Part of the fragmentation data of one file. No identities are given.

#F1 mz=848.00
199.0000 <24>;
201.0000 <54>;
202.0000 <32>;
203.0000 <23>;
226.0000 <29>;
228.0000 <100>;
229.0000 <22>;
245.0000 <24>;
359.0000 <23>;
361.0000 <25>;
402.0000 <46>;
404.0000 <54>;
406.0000 <26>;
448.0000 <32>;
450.0000 <21>;
481.0000 <29>;
483.0000 <45>;
485.0000 <48>;
560.0000 <25>;
562.0000 <50>;
564.0000 <59>;
566.0000 <35>
